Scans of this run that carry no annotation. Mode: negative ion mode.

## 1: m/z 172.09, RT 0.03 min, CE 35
128.88/0.02|156.06/0.54|157.06/0.05|172.09/1.00

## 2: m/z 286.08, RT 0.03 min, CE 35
68.99/0.82|87.70/0.03|112.98/1.00

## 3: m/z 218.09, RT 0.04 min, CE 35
156.06/0.19|172.09/1.00|173.09/0.08

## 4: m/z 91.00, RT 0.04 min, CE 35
58.12/0.73|59.92/0.78|62.03/0.95|62.04/1.00|63.84/0.97|65.02/0.76|65.68/0.71|66.49/0.67|67.81/0.87|71.23/0.88|
74.65/0.78|78.29/0.74|80.98/0.94

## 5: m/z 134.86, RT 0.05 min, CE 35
134.86/1.00

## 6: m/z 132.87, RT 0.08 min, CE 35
132.87/1.00

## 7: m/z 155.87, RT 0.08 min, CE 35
57.97/0.74|155.87/1.00

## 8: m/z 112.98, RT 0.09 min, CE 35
68.99/1.00|112.98/0.07

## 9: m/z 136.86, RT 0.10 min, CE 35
87.70/0.01|91.00/0.01|136.86/1.00

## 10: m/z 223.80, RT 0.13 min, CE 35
123.90/1.00|125.90/0.83|223.80/0.58

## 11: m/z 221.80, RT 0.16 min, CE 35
123.90/1.00|221.80/0.31

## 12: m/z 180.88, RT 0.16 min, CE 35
52.99/0.02|54.85/0.02|54.98/0.02|57.97/0.73|59.07/0.02|59.97/0.06|62.10/0.03|66.41/0.02|73.07/0.03|74.96/0.03|
76.21/0.03|76.47/0.02|76.88/0.03|82.76/0.03|87.69/0.04|87.70/0.05|89.55/0.03|92.92/0.03|94.10/0.03|102.53/0.03|
112.37/0.03|112.82/0.02|114.94/0.12|116.93/0.64|127.86/0.03|136.86/0.11|136.91/0.03|171.30/0.02|180.81/0.13|180.88/1.00

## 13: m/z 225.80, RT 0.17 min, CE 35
123.90/0.31|125.90/1.00|127.90/0.31|225.80/0.53

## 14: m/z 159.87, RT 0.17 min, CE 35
57.97/0.69|59.97/0.17|61.99/0.04|68.99/0.05|87.69/0.03|112.98/0.05|123.90/0.03|125.90/0.07|130.98/0.05|131.98/0.05|
132.98/0.05|159.87/1.00

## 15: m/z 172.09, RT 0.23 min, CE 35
131.06/0.02|156.06/0.55|157.06/0.06|172.09/1.00

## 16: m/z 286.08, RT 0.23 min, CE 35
68.99/0.63|112.98/1.00

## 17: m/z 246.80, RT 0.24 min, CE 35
57.97/0.18|91.88/0.04|146.91/1.00|148.91/0.58|155.87/0.04|157.87/0.05|200.12/0.04|246.80/0.25

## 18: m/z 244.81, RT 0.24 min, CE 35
57.97/0.09|87.70/0.04|91.88/0.04|123.90/0.03|146.91/1.00|155.87/0.05|180.99/0.19|244.81/0.18

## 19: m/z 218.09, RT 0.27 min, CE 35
156.06/0.23|172.09/1.00|173.09/0.06

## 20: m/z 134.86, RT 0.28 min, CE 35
134.86/1.00

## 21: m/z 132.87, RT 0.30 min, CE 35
132.87/1.00

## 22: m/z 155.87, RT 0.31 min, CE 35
57.97/0.91|155.87/1.00

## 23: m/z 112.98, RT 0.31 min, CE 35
68.99/1.00|112.98/0.06

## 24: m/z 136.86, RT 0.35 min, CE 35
136.86/1.00

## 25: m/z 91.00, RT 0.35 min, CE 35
52.12/0.49|59.32/0.49|62.06/0.46|63.53/0.49|74.65/0.58|76.45/0.51|76.96/0.59|78.10/0.62|87.69/0.98|87.70/1.00

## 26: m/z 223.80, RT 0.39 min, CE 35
123.90/1.00|125.90/0.78|223.80/0.50

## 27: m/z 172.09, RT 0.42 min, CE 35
131.06/0.02|156.06/0.50|157.06/0.05|172.09/1.00

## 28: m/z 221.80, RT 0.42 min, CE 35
123.90/1.00|221.80/0.35

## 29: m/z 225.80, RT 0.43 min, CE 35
123.90/0.30|125.90/1.00|127.90/0.30|225.80/0.48

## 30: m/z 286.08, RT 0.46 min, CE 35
68.99/0.59|112.98/1.00

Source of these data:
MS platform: Thermo Q Exactive Orbitrap
Sample: run type: blank
Data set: Metabolomic analysis of Axon Regeneration in Xenopus laevis Retina
